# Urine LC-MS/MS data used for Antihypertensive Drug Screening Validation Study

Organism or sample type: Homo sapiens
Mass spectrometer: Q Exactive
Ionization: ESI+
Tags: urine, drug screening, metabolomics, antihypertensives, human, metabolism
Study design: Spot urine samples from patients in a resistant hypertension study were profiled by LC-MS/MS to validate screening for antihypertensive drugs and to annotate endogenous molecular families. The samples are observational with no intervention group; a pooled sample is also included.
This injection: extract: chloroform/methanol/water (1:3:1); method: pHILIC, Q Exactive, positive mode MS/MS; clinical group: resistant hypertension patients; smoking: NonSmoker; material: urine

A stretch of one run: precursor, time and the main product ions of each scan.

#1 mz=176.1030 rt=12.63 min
[176.103,100]
[71.049,55]
[130.098,53]
[70.065,21]
[60.056,17]
[134.082,7]
[117.055,5]
[99.044,4]
[88.075,2]
[88.039,2]

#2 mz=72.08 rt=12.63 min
[72.081,100]
[55.055,23]
[57.057,13]

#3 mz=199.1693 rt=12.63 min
[69.070,100]
[111.116,63]
[55.055,16]
[53.003,9]

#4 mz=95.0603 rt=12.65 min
[53.998,100]
[95.060,80]
[54.034,50]
[68.050,10]
[87.952,3]

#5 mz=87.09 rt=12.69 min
[70.065,100]
[87.092,17]
[53.039,13]
[58.065,6]

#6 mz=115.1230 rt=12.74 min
[72.081,100]
[55.054,38]
[74.097,35]
[57.058,6]
[98.096,5]
[115.124,4]

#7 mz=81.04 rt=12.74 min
[54.034,100]
[53.998,23]
[71.883,5]

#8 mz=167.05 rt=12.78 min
[126.022,100]
[108.012,21]
[123.091,6]
[125.108,5]
[122.096,4]
[139.123,4]

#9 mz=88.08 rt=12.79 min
[70.065,100]
[71.069,10]
[53.039,4]
[71.049,4]

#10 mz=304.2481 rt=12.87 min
[111.116,100]
[69.070,74]
[199.169,13]
[55.054,11]
[164.930,9]
[53.002,6]

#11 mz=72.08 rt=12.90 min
[72.081,100]
[55.055,24]
[57.057,12]
[56.050,2]

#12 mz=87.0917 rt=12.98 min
[70.065,100]
[87.092,15]
[53.039,12]
[58.066,7]

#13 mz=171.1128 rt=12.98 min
[171.113,100]
[125.108,97]
[111.092,26]
[72.045,22]
[108.081,14]
[89.071,13]
[72.080,11]
[84.081,10]
[55.055,8]
[57.058,7]
[100.112,5]
[70.065,4]
[83.086,4]
[68.050,3]
[113.107,3]

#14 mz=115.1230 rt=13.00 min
[72.081,100]
[74.096,42]
[55.055,37]
[57.058,6]
[98.097,5]
[115.123,4]

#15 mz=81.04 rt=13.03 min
[54.034,100]
[53.998,25]

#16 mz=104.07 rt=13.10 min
[62.982,100]
[58.066,69]
[104.071,9]
[86.060,9]
[57.034,7]

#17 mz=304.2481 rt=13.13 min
[111.116,100]
[69.070,74]
[199.168,14]
[55.054,10]
[53.003,5]

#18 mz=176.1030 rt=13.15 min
[176.103,100]
[98.060,44]
[130.098,27]
[71.049,23]
[70.065,12]
[116.071,12]
[55.018,11]
[56.050,10]
[121.967,9]
[62.929,8]
[60.056,6]
[108.842,6]
[107.950,5]
[74.077,5]
[74.082,5]

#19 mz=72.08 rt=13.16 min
[72.081,100]
[55.055,24]
[57.058,13]
[56.050,2]

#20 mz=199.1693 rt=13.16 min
[69.070,100]
[111.117,82]
[55.055,17]
[53.003,12]
[83.086,3]

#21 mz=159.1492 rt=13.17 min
[72.081,100]
[159.150,49]
[98.096,30]
[116.107,29]
[83.049,27]
[86.084,25]
[115.123,24]
[100.075,11]
[70.065,11]
[55.054,10]
[86.096,9]
[142.124,8]
[118.062,8]
[101.035,7]
[72.056,6]
[82.004,6]

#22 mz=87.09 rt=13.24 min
[70.065,100]
[87.092,17]
[53.039,12]
[58.066,7]

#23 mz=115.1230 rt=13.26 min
[72.081,100]
[55.055,37]
[74.096,31]
[57.058,6]
[115.123,5]
[98.097,4]

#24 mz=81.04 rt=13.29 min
[54.034,100]
[53.998,28]

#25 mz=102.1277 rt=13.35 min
[102.128,100]
[74.096,21]
[58.066,15]
[61.040,5]
[72.080,4]
[57.070,1]
[57.045,1]

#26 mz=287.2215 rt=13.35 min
[69.070,100]
[111.116,98]
[55.055,16]
[53.002,8]
[189.974,4]
[204.197,4]
[83.086,4]
[79.913,3]

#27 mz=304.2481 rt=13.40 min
[111.116,100]
[69.070,72]
[199.168,12]
[55.054,12]
[53.002,6]

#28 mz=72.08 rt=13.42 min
[72.081,100]
[55.055,23]
[57.058,12]
[56.050,2]

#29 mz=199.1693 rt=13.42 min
[69.070,100]
[111.117,65]
[55.054,15]
[53.002,10]

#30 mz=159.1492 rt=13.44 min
[72.081,100]
[159.150,39]
[83.049,36]
[86.084,34]
[98.096,25]
[100.075,24]
[70.065,14]
[55.055,13]
[115.123,13]
[116.107,11]
[142.124,7]
[78.066,5]
[64.094,5]
[58.070,5]

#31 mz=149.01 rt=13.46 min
[125.998,100]
[62.929,60]
[73.065,9]
[121.967,8]

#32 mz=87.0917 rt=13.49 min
[70.065,100]
[87.092,18]
[53.039,12]
[58.066,6]

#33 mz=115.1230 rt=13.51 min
[72.081,100]
[55.055,38]
[74.096,30]
[57.057,6]
[98.096,4]
[115.123,4]

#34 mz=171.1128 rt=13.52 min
[125.108,100]
[171.113,97]
[111.092,34]
[72.045,24]
[100.075,16]
[57.057,14]
[89.071,13]
[108.080,13]
[72.081,12]
[113.107,11]
[55.055,11]
[84.081,9]
[100.112,8]
[70.065,4]
[154.085,4]
[83.086,3]

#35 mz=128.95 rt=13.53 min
[62.982,100]
[61.974,33]
[83.061,15]
[88.076,9]

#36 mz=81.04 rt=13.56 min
[54.034,100]
[53.998,32]

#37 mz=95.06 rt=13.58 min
[53.998,100]
[95.060,69]
[54.034,50]
[68.050,5]

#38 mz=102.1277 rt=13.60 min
[102.128,100]
[74.096,30]
[58.066,14]
[72.081,7]
[61.040,5]

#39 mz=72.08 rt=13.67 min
[72.081,100]
[55.055,23]
[57.058,12]
[56.050,2]
[53.039,1]

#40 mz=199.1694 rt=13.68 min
[69.070,100]
[111.116,72]
[55.054,17]
[53.002,12]
[71.049,3]

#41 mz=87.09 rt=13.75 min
[70.065,100]
[87.092,15]
[53.039,13]
[58.066,7]

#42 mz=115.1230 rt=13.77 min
[72.081,100]
[74.096,44]
[55.054,35]
[57.057,6]
[98.096,5]
[115.123,4]

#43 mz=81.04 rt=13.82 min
[54.034,100]
[53.998,25]

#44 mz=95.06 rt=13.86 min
[53.998,100]
[95.060,94]
[54.034,58]
[68.050,11]

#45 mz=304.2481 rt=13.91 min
[111.116,100]
[69.070,79]
[199.168,13]
[55.054,11]
[53.002,6]

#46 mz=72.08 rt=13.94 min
[72.081,100]
[55.055,23]
[57.057,14]
[56.050,2]

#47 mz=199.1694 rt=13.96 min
[69.070,100]
[111.116,71]
[55.055,15]
[53.003,9]

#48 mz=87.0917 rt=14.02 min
[70.065,100]
[87.092,16]
[53.039,12]
[58.066,5]

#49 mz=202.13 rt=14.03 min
[185.103,100]
[100.075,81]
[57.070,9]
[143.031,7]
[56.050,7]
[55.055,7]
[142.098,5]
[102.091,5]
[139.175,4]

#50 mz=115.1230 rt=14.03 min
[72.081,100]
[55.054,38]
[74.096,34]
[57.057,6]
[115.123,5]
[98.096,4]

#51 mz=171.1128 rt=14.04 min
[171.113,100]
[125.108,96]
[111.092,25]
[72.045,19]
[108.080,12]
[72.081,12]
[84.081,10]
[89.071,9]
[100.112,5]
[55.055,4]
[113.107,3]

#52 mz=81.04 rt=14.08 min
[54.034,100]
[53.998,32]

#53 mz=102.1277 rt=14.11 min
[102.128,100]
[74.096,22]
[58.066,15]
[61.040,5]
[72.080,4]
[59.061,1]

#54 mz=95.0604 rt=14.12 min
[53.998,100]
[95.060,65]
[54.034,40]
[68.050,5]
[50.043,3]

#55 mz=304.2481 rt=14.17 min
[111.116,100]
[69.070,71]
[199.169,13]
[55.055,10]
[53.002,6]

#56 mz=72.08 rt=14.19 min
[72.081,100]
[55.055,24]
[57.058,12]
[56.050,2]
[53.039,1]

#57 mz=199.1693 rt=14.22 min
[69.070,100]
[111.116,84]
[55.054,16]
[53.003,10]

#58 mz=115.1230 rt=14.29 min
[72.081,100]
[55.054,36]
[74.097,27]
[57.057,8]
[98.096,4]
[115.123,3]

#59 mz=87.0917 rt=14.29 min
[70.065,100]
[87.092,14]
[53.039,11]
[58.066,7]

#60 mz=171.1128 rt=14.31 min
[125.108,100]
[171.113,85]
[72.045,24]
[111.092,22]
[89.071,15]
[84.081,13]
[72.081,10]
[108.080,9]
[57.058,9]
[100.112,8]
[55.055,5]
[83.086,3]

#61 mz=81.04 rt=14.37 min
[54.034,100]
[53.998,28]
[65.010,4]

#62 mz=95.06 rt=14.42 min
[53.998,100]
[54.034,55]
[95.060,43]
[52.809,5]

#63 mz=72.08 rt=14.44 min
[72.081,100]
[55.055,27]
[57.058,14]
[56.050,2]
[53.039,1]
